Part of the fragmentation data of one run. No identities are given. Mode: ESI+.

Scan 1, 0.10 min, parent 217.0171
55.056|5
98.976|25
111.045|6
155.071|9
157.017|7
158.011|9
173.081|13
175.985|15
200.099|4
217.017|100

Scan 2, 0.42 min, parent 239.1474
89.060|15
105.036|42
116.966|29
153.094|16
157.089|60
162.106|13
163.076|34
179.065|18
221.158|30
239.145|100

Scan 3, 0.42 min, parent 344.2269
89.062|14
133.089|13
177.113|9
187.036|8
233.036|7
251.044|5
309.148|14
327.077|72
327.200|100
344.227|66

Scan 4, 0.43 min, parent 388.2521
89.061|10
129.052|11
133.088|12
177.115|15
221.137|4
353.186|5
353.213|6
371.224|100
371.315|19
388.256|73

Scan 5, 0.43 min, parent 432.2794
89.065|3
133.085|14
221.139|4
268.996|3
371.225|4
391.100|2
397.171|6
415.234|18
415.257|48
432.280|100

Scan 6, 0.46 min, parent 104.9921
51.026|3
64.019|100
77.042|7
104.995|51

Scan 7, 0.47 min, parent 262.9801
101.010|23
104.993|100
105.025|8
143.020|19
143.054|11
180.978|14
203.076|19
203.110|14
222.128|23
245.155|12

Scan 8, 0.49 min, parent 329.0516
98.987|7
104.993|4
128.947|4
162.930|2
197.136|5
247.006|4
252.140|7
329.053|100

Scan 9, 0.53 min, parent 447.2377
59.063|27
60.066|6
60.084|1
430.109|2
430.183|2
430.230|2
447.239|100

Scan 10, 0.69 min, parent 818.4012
119.086|10
135.081|3
281.141|6
295.118|4
387.179|23
404.209|14
415.213|100
432.236|45
818.410|15

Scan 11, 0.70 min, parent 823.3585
409.161|26
437.192|100
823.358|18

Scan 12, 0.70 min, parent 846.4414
119.086|8
281.135|5
415.209|100
432.237|41
846.436|18

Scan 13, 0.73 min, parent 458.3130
119.085|13
135.081|6
197.119|9
277.210|6
283.146|5
329.158|33
423.277|8
441.195|39
441.277|9
458.311|100

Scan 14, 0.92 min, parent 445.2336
59.062|23
59.074|4
254.947|1
316.176|2
382.872|3
428.241|7
428.294|7
445.231|100

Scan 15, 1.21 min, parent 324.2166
149.021|100
201.044|17
205.087|22
279.095|51
279.160|53
289.188|13
289.199|13
307.234|70
307.268|11
324.214|72

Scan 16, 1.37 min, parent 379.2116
149.025|35
172.940|24
214.954|100
251.201|22
256.963|44
258.965|47
308.219|20
326.229|64
344.242|28
362.254|72

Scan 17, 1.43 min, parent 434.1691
167.057|2
207.031|3
223.064|9
281.055|7
297.082|12
371.103|3
389.111|21
399.107|2
399.331|2
434.169|100

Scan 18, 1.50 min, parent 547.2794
59.062|17
119.084|2
133.084|3
221.142|2
292.237|2
403.232|2
404.238|3
427.010|4
530.380|15
547.277|100

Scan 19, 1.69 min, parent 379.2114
149.022|66
214.954|100
251.197|25
256.963|31
258.959|28
308.218|30
326.231|92
344.244|35
362.254|77
379.217|25

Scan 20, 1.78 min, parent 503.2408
105.071|27
119.048|6
119.085|26
249.111|7
398.934|6
406.366|14
440.324|13
442.917|9
468.363|6
503.237|100

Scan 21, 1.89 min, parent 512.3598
86.097|1
124.999|2
184.073|36
185.076|17
186.078|11
327.204|3
494.349|4
495.383|3
512.358|100

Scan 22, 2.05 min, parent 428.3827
59.062|50
325.329|10
383.332|16
411.286|6
428.387|100

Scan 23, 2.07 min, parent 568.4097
184.073|11
492.345|6
510.355|100
568.408|10

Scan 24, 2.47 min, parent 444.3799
59.063|62
199.068|5
315.179|25
347.318|22
364.359|16
399.247|25
427.297|15
427.316|11
427.381|5
444.383|100

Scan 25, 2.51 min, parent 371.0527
59.064|67
116.967|54
195.035|100
232.983|26
250.992|21
267.000|30
292.999|17
329.005|43
355.070|16
371.058|94

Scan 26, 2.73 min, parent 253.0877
59.063|31
114.951|4
116.969|52
134.979|5
195.035|100

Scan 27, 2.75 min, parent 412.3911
59.063|54
100.115|6
232.981|10
293.003|7
352.044|11
377.252|5
377.298|4
395.252|13
395.272|7
412.393|100

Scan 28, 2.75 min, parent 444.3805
59.063|78
299.167|12
315.176|13
347.305|16
364.343|13
399.242|13
409.284|8
427.231|19
427.311|60
444.380|100

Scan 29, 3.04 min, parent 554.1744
207.032|8
223.064|32
266.999|19
281.051|25
297.082|7
355.071|85
371.102|100
519.139|5
537.147|11
554.175|21

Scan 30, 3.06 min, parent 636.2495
100.113|38
384.952|9
446.969|12
463.001|23
464.976|6
525.014|40
541.043|22
576.094|11
601.093|9
636.253|100

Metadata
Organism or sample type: Homo sapiens
Material: lipid standards
Method: positive mode
Run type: standard
Project: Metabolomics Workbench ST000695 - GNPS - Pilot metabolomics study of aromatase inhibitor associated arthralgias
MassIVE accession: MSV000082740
